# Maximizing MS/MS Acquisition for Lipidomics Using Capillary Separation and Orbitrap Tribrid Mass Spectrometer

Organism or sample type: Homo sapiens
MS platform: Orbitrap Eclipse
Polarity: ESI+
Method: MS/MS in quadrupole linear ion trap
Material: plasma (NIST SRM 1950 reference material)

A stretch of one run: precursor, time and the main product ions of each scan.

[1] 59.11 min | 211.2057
strong (>30%): 57.0090 81.1091 91.0660 95.0910 99.0410 105.0210 109.0800 123.0151 127.0490 148.9200 151.1160 169.0790 183.1130
medium (5-30%): 54.9311 58.8961 66.9590 69.0581 70.9650 83.0660 84.9310 96.9271 107.1001 113.0601 118.9731 120.9371 132.9701 135.0911 137.0601 139.9580 140.9820 145.0610 153.0071 154.9350 165.1361 168.0491 192.9060

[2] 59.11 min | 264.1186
strong (>30%): 203.9971 222.0150
medium (5-30%): 56.9110 70.8930 93.0861 96.9080 101.0460 103.1330 109.1280 110.1180 112.1031 127.0710 139.1220 139.8301 141.9540 142.9510 147.1100 148.0010 161.8390 180.0770 181.0130 181.8000 206.0791 217.9230 218.7870 219.2310 223.1380 246.1211
weak (<5%): 80.9340 82.0311 99.1150 124.1260 134.0630 149.9610 182.8120 235.8900

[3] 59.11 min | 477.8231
strong (>30%): 149.8880 167.0300 167.8231 221.0261 222.0990 223.2810 225.9210 239.1101 239.9950 241.1750 297.1830 300.2610 301.9290 372.1660 390.7900 405.1400 460.6500
medium (5-30%): 119.0760 161.1790 176.8811 223.9370 224.9630 226.8700 227.8810 242.0550 284.9270 294.9351 298.1670 299.0000 299.8270 349.0640 366.8660 388.4410 388.7860 422.9110 461.0941

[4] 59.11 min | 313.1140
strong (>30%): 54.9891 91.0950 92.0400 148.9820 149.9751 225.1001
medium (5-30%): 81.0110 99.0701
weak (<5%): 56.9411 79.0620 152.9270 226.0470

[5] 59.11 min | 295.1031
strong (>30%): 56.9500 81.1150 87.9461 226.0621 227.0950 227.9960 282.0110
medium (5-30%): 64.9601 68.9510 70.9150 72.9900 73.9560 83.0261 84.9610 87.0550 89.0930 92.9811 97.0961 109.9371 112.9581 121.9820 130.9170 137.0331 161.9720 163.0421 181.8981 187.2161 205.8631 212.8260 215.8580 229.0710 253.9390 255.7931 282.8981 283.8970 284.2101

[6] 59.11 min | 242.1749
strong (>30%): 86.1120 157.9500 216.0120 242.1711
medium (5-30%): 56.9230 81.0721 110.0880 114.0001 125.9891 159.8590 175.8700 184.0040 196.9891 224.0381 233.8271
weak (<5%): 55.9210 69.9240 85.0531 97.9600 100.1201 107.1320 120.9370 127.0030 149.9490 160.9570 162.9710 176.1950 178.0420 185.8410 189.8880 197.8070 209.8940 213.0110 215.0990 216.8871 219.0450

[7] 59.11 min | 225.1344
strong (>30%): 54.9860 81.0321 105.0270
medium (5-30%): 78.9331 147.0420
weak (<5%): 56.9291 69.0331 95.0390 97.0970 123.0590 168.9240 208.9430

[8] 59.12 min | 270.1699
strong (>30%): 56.9750 99.0200 99.9720 158.0130
medium (5-30%): 57.9971 82.0720 82.9700 84.0091 84.9651 89.0280 122.9870 129.0341 135.0280 163.1060 214.1760 228.1741 234.9710 252.1940
weak (<5%): 73.0700 96.9970 109.8910 136.1740 152.8231 168.0060 170.1510 173.0341 179.0100 189.1140 192.0710 199.9380 207.7631 211.7600 216.7450 225.1340 243.0430 253.2841

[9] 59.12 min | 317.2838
strong (>30%): 54.9290 56.9701 68.9060 70.9560 86.9220 96.9840 108.9760 119.1401 126.8740 139.1710 151.1261 171.0710 175.1770 176.9701 184.9860 199.1970 225.0501 227.0841 247.0950 253.1081 257.0090 260.7601 288.9670 299.0620
medium (5-30%): 99.9740 101.0860 103.0851 107.1130 122.0180 135.0921 140.9791 158.9870 215.1190 255.3081 257.9431 272.9990

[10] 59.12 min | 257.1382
strong (>30%): 54.9700 56.9380 71.0290 85.0200 89.0130 97.0550 107.9120 109.0090 122.0231 136.0600 142.0980 159.1100 211.0790 229.1990
medium (5-30%): 69.0371 80.9820 82.9770 90.9960 93.0950 95.0140 103.0350 107.1040 110.9851 121.0230 123.1401 133.0491 137.0221 141.1370 142.9291 144.9600 187.0290 197.1101 200.9010 201.2510 213.0441 215.0111

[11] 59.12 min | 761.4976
strong (>30%): 90.9571 299.0431 300.6941 358.0331 361.0360 431.2310 449.3400
medium (5-30%): 72.9290 148.8640 163.0830 168.0880 170.9960 211.1390 238.7950 240.1020 244.9160 289.7920 300.0530 301.9330 309.1220 348.0610 356.1920 356.7870 359.8970 366.3670 390.1991 430.0560 476.2821 502.0280 506.2600 514.0030 526.3120 552.1150 561.1040 629.8120 645.7350

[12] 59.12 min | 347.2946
strong (>30%): 56.9960 108.0950 219.0910 223.9600 329.1931
medium (5-30%): 59.9520 68.8951 69.9201 71.0700 80.9900 91.0061 95.9560 97.0361 100.1270 111.9230 120.9480 122.9830 134.9440 145.1371 151.0560 154.9270 161.1111 163.0590 169.0320 173.1371 205.9780 207.1600 209.8720 222.1091 230.2160 247.7460 253.0291 261.0390 266.1481 285.2170 291.0070
